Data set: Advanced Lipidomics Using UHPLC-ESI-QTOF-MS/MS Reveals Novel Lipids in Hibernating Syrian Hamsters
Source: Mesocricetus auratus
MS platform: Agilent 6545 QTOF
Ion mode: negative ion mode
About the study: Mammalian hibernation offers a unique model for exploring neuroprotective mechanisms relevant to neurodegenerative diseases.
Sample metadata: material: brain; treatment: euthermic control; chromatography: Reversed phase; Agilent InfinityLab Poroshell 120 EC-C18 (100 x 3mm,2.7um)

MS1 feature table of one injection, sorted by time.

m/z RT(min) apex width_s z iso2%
582.378 12.34 7.8e2 6 - -
748.606 12.34 3.1e3 3 1 -
1471.961 12.34 2.5e3 4 1 -
727.619 12.34 1.9e3 4 - -
1493.944 12.34 1.7e3 3 1 -
732.627 12.34 1.5e3 3 - -
634.613 12.34 1.1e3 2 - -
194.081 12.34 9.2e2 8 - -
905.704 12.34 9.2e2 2 - -
817.649 12.34 9.0e2 2 - -
843.589 12.34 7.9e2 5 - -
842.707 12.35 5.1e3 3 1 20
878.685 12.35 1.9e3 3 1 60
902.726 12.35 1.5e3 3 1 -
759.642 12.35 1.5e3 4 - -
704.599 12.35 8.6e2 4 - -
866.624 12.36 4.7e3 4 1 18
1497.977 12.36 2.7e3 3 1 53
948.626 12.36 2.6e3 4 1 -
890.689 12.36 2.4e3 4 - -
1008.798 12.36 2.2e3 3 1 -
693.479 12.36 1.8e3 55 - -
914.729 12.36 1.8e3 3 1 -
917.703 12.36 1.6e3 3 1 -
1519.960 12.36 1.5e3 3 1 -
982.785 12.36 1.3e3 3 - -
845.671 12.36 1.2e3 2 - -
1030.628 12.36 1.1e3 4 - -
185.081 12.36 9.5e2 18 - -
871.688 12.36 8.7e2 3 - -
157.086 12.36 8.6e2 9 - -
625.570 12.36 8.0e2 9 - -
840.608 12.36 7.5e2 3 - -
892.639 12.37 2.7e3 4 1 -
875.719 12.37 2.4e3 4 1 -
758.606 12.37 2.4e3 3 1 -
974.641 12.37 1.4e3 4 1 -
892.683 12.37 1.4e3 3 - -
621.581 12.37 1.3e3 16 - -
470.301 12.37 1.1e3 4 - -
